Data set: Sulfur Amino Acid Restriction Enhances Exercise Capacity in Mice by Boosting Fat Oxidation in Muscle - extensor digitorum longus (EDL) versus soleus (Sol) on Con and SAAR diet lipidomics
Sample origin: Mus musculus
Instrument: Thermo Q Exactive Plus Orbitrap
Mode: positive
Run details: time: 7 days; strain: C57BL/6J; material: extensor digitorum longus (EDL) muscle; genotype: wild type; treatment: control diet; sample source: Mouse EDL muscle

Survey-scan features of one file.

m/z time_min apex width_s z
576.572 16.24 6.2e5 10 -
656.620 16.24 5.8e5 10 1
698.256 16.24 4.0e5 10 1
800.617 16.24 3.8e5 11 1
607.471 16.24 3.4e5 8 -
906.850 16.24 2.9e5 10 1
700.607 16.24 2.8e5 109 -
597.428 16.24 2.5e5 8 -
984.751 16.24 2.5e5 60 -
630.548 16.24 2.4e5 6 -
844.669 16.24 2.4e5 17 -
711.381 16.24 2.1e5 11 -
655.484 16.27 1.9e6 10 1
768.735 16.27 1.6e6 13 1
642.604 16.27 7.4e5 11 1
742.589 16.27 6.3e5 10 1
600.520 16.27 4.0e5 13 -
728.573 16.27 3.9e5 7 -
727.683 16.27 3.0e5 10 -
628.588 16.27 2.7e5 8 -
636.666 16.27 2.5e5 14 -
642.568 16.27 2.2e5 7 -
868.680 16.29 7.4e5 13 1
936.751 16.29 5.8e5 41 1
386.342 16.29 4.6e5 13 -
788.641 16.29 3.8e5 11 1
691.486 16.29 2.8e5 8 -
593.468 16.31 1.2e6 10 1
834.680 16.31 7.9e5 10 1
507.514 16.31 5.4e5 17 1
524.541 16.31 3.7e5 18 1
965.865 16.31 3.7e5 18 1
508.416 16.31 2.6e5 6 -
680.572 16.31 2.1e5 7 -
820.664 16.34 1.2e6 8 1
738.625 16.34 4.4e5 15 1
830.664 16.34 4.3e5 13 1
892.724 16.34 2.7e5 31 -
804.704 16.34 2.7e5 8 -
776.654 16.34 2.6e5 11 -
486.394 16.36 1.1e6 8 1
780.671 16.36 3.3e5 10 1
932.720 16.36 2.5e5 22 1
491.410 16.36 2.3e5 10 -
547.473 16.36 2.1e5 18 -
640.588 16.38 1.8e6 10 1
595.530 16.38 1.7e6 10 1
676.552 16.38 8.7e5 13 1
682.636 16.38 3.5e5 8 -
633.486 16.38 2.9e5 8 -
947.775 16.38 2.1e5 32 -
735.438 16.41 4.8e5 13 -
824.699 16.41 4.2e5 14 1
897.268 16.41 3.6e5 8 1
888.303 16.41 3.4e5 8 -
889.305 16.41 3.2e5 7 1
911.284 16.41 3.0e5 8 -
860.272 16.41 2.8e5 8 1
873.267 16.41 2.7e5 7 1
802.670 16.41 2.6e5 8 1
620.598 16.43 5.3e5 14 1
436.342 16.43 2.7e5 113 -
732.591 16.43 2.4e5 6 -
682.599 16.43 2.2e5 10 -
521.530 16.45 4.9e5 22 1
538.556 16.45 3.2e5 31 1
782.651 16.45 2.7e5 13 1
841.716 16.48 1.0e6 11 1
564.499 16.48 4.9e5 13 1
627.452 16.48 4.8e5 10 1
866.648 16.48 3.0e5 8 1
822.683 16.48 3.0e5 21 1
490.389 16.50 9.1e5 70 1
385.274 16.50 7.0e5 13 -
666.640 16.50 6.9e5 11 1
962.767 16.50 6.6e5 36 1
648.630 16.50 6.6e5 11 1
792.629 16.50 6.4e5 11 1
927.798 16.50 6.2e5 8 1
790.704 16.50 5.1e5 52 1
630.513 16.50 3.5e5 55 -
873.751 16.50 2.4e5 10 -
854.689 16.50 2.2e5 10 -
808.624 16.50 2.2e5 42 -
874.757 16.50 2.2e5 11 -
587.457 16.50 2.1e5 8 -
646.614 16.52 2.0e6 10 1
628.603 16.52 6.2e5 10 1
529.354 16.52 3.3e5 14 -
764.640 16.55 9.2e5 15 1
758.606 16.55 8.9e5 11 1
621.546 16.55 5.1e5 10 1
818.665 16.55 4.0e5 13 1
854.709 16.55 3.5e5 11 1
778.591 16.55 2.2e5 34 1
643.528 16.57 1.4e6 11 1
720.651 16.57 1.0e6 13 1
666.604 16.57 7.9e5 15 -
691.528 16.57 6.7e5 10 1
918.740 16.57 5.2e5 25 1
